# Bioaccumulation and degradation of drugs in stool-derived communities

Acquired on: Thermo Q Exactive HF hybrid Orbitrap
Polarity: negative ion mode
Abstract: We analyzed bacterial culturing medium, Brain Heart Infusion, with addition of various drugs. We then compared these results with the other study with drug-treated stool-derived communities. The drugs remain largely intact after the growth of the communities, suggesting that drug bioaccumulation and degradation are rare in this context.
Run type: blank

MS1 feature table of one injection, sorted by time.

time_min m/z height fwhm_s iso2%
2.73 330.899 5.2e4 6 -
2.73 372.808 3.0e4 4 -
2.74 102.948 1.2e5 13 -
2.74 136.909 5.8e4 10 -
2.74 142.981 5.4e4 3 -
2.74 242.943 4.6e4 9 -
2.74 385.874 4.0e4 10 -
2.74 170.870 3.5e4 11 -
2.74 165.894 3.2e4 6 -
2.74 92.927 3.0e4 7 -
2.74 315.833 2.8e4 5 -
2.74 297.925 2.7e4 5 -
2.74 197.889 2.4e4 4 -
2.74 146.969 2.3e4 4 -
2.74 262.912 6.1e4 6 -
2.74 121.943 5.5e4 11 -
2.74 435.894 5.2e4 5 -
2.74 386.841 4.5e4 12 -
2.74 275.906 4.2e4 7 -
2.74 351.868 4.0e4 6 -
2.74 136.894 2.8e4 5 -
2.74 152.996 2.8e4 10 -
2.74 393.832 2.3e4 5 -
2.75 367.907 1.4e5 7 -
2.75 349.867 6.3e4 11 -
2.75 408.823 4.1e4 6 -
2.75 172.867 2.8e4 7 -
2.75 291.896 3.0e4 4 -
2.75 87.924 2.9e4 6 -
2.75 472.834 2.9e4 5 -
2.75 198.894 2.7e4 4 -
2.75 185.081 2.5e4 2 -
2.75 464.879 2.5e4 4 -
2.75 149.024 2.3e4 7 -
2.75 163.928 2.2e4 5 -
2.75 173.104 2.1e4 2 -
2.75 403.878 2.1e4 1 -
2.76 207.918 8.6e4 7 -
2.76 182.896 5.1e4 7 -
2.76 332.870 4.4e4 9 -
2.76 387.115 4.3e4 2 -
2.76 162.838 3.9e4 6 -
2.76 305.885 3.4e4 4 -
2.76 343.894 2.8e4 5 -
2.76 153.973 2.3e4 2 -
2.76 194.924 1.1e5 7 -
2.76 232.944 9.9e4 10 -
2.76 142.928 9.4e4 11 -
2.76 396.891 7.1e4 6 -
2.76 264.882 5.5e4 9 -
2.76 318.873 2.5e4 5 -
2.76 126.019 2.1e4 4 -
2.77 328.904 1.3e5 6 -
2.77 115.943 6.6e4 7 -
2.77 181.976 2.4e4 2 -
2.78 172.088 2.0e5 2 -
2.78 142.981 5.1e4 7 -
2.78 170.833 4.6e4 3 -
2.78 160.841 3.8e4 7 -
2.78 168.836 2.7e4 4 -
2.78 153.868 2.6e4 7 -
2.78 213.879 2.5e5 12 -
2.78 218.080 1.8e5 2 -
2.78 130.114 2.3e4 14 -
2.79 311.017 1.6e5 3 -
2.79 320.972 7.7e4 3 -
2.79 149.086 5.1e4 2 -
2.79 235.071 3.7e4 2 -
2.79 157.050 3.6e4 19 -
2.79 302.101 3.5e4 2 -
2.79 224.999 2.8e4 2 -
2.80 268.027 2.0e5 2 -
2.80 383.028 1.5e5 2 -
2.80 103.976 1.3e5 12 -
2.80 101.980 1.3e5 12 -
2.80 167.009 1.3e5 2 -
2.80 280.137 1.2e5 2 -
2.80 90.987 1.0e5 15 -
2.80 196.950 9.3e4 2 -
2.80 315.970 9.3e4 2 -
2.80 274.967 8.5e4 3 -
2.80 174.035 8.0e4 2 -
2.80 293.988 7.6e4 2 -
2.80 254.985 7.0e4 3 -
2.80 208.979 6.2e4 2 -
2.80 221.903 4.5e4 7 -
2.80 316.909 4.4e4 13 -
2.80 111.007 4.3e4 3 -
2.80 322.972 3.6e4 2 -
2.80 289.012 3.3e4 14 -
2.80 346.056 2.8e4 4 -
2.80 118.040 2.5e4 8 -
2.80 284.999 2.4e4 3 -
2.80 236.091 2.5e5 2 -
2.80 104.034 2.1e5 7 -
2.80 373.073 2.0e5 2 -
2.80 269.035 1.9e5 2 -
2.80 280.028 1.7e5 2 -
2.80 75.030 1.7e5 2 -
2.80 162.989 1.6e5 2 -
2.80 118.926 1.5e5 16 -
2.80 317.041 1.4e5 2 -
2.80 305.012 1.4e5 2 -
2.80 252.985 1.2e5 3 -
2.80 133.013 1.2e5 3 -
2.80 144.978 1.2e5 2 -
2.80 73.014 8.5e4 2 -
2.80 185.006 8.4e4 3 -
2.80 276.089 8.1e4 2 -
2.80 285.964 8.0e4 2 -
2.80 205.031 7.6e4 3 -
2.80 157.931 7.5e4 3 -
2.80 219.031 6.9e4 2 -
2.80 223.101 6.5e4 2 -
2.80 186.934 6.4e4 4 -
2.80 385.029 6.3e4 3 -
2.80 131.045 6.2e4 4 -
2.80 319.037 6.0e4 4 -
2.80 108.050 4.9e4 2 -
2.80 128.996 4.5e4 13 -
2.80 203.042 4.2e4 2 -
2.80 142.943 4.1e4 3 -
2.80 167.016 3.9e4 2 -
2.80 259.001 3.8e4 16 -
2.80 331.022 3.6e4 4 -
2.80 387.025 3.5e4 5 -
2.80 152.996 3.3e4 8 -
2.80 323.029 3.3e4 3 -
2.80 163.014 2.4e4 11 -
2.81 311.046 2.3e5 2 -
2.81 147.029 1.7e5 3 -
2.81 233.930 1.5e5 4 -
2.81 170.990 1.3e5 3 -
2.81 313.046 1.2e5 2 -
2.81 188.941 1.0e5 3 -
2.81 369.077 9.7e4 2 -
2.81 217.854 8.7e4 4 -
2.81 310.039 8.0e4 2 -
2.81 153.000 7.7e4 3 -
2.81 202.997 5.4e4 4 -
2.81 278.102 5.2e4 2 -
2.81 103.003 4.9e4 3 -
2.81 102.055 4.1e4 3 -
2.81 68.013 3.6e4 16 -
2.81 121.010 3.6e4 2 -
2.81 231.023 3.4e4 2 -
2.81 273.942 3.3e4 2 -
2.81 127.039 3.2e4 23 -
2.81 214.859 3.1e4 10 -
2.81 175.981 3.0e4 12 -
2.81 257.006 2.8e4 14 -
2.81 351.008 2.4e4 3 -
2.82 205.000 2.4e5 2 -
2.82 149.098 2.3e5 2 -
2.82 151.068 2.0e5 2 -
2.82 130.047 1.8e5 2 -
2.82 207.023 1.7e5 3 -
2.82 263.058 1.6e5 2 -
2.82 285.040 1.5e5 2 -
2.82 248.922 1.3e5 3 -
2.82 247.042 1.3e5 2 -
2.82 238.961 1.1e5 2 -
2.82 318.100 1.1e5 2 -
2.82 149.056 9.7e4 1 -
2.82 209.020 7.7e4 3 -
2.82 185.947 6.7e4 3 -
2.82 245.971 6.0e4 2 -
2.82 151.077 5.9e4 3 -
2.82 390.871 5.8e4 6 -
2.82 235.003 3.1e4 5 -
2.82 355.020 2.9e4 10 -
2.82 68.984 2.9e4 8 -
2.82 267.010 2.9e4 3 -
2.82 185.081 2.4e4 7 -
2.83 149.031 2.5e5 2 -
2.83 94.994 2.5e5 5 -
2.83 353.056 1.6e5 2 -
2.83 365.082 1.4e5 2 -
2.83 375.038 1.3e5 2 -
2.83 291.006 1.2e5 3 -
2.83 256.024 9.3e4 3 -
2.83 357.980 6.0e4 3 -
2.83 310.965 5.9e4 3 -
2.83 261.042 5.5e4 2 -
2.83 363.074 4.9e4 2 -
2.83 300.961 4.4e4 2 -
2.83 255.026 3.3e4 16 -
2.83 151.039 2.9e4 6 -
2.83 243.171 2.8e4 9 -
2.83 126.030 2.6e4 7 -
2.83 358.994 2.6e4 3 -
2.83 283.022 2.4e4 7 -
2.83 307.022 1.7e5 3 -
2.83 316.977 1.4e5 2 -
2.83 215.877 1.2e5 7 -
2.83 229.005 6.7e4 3 -
2.83 375.009 5.1e4 2 -
2.83 318.977 4.0e4 2 -
2.83 255.008 3.2e4 2 -
2.83 112.648 2.2e4 2 -
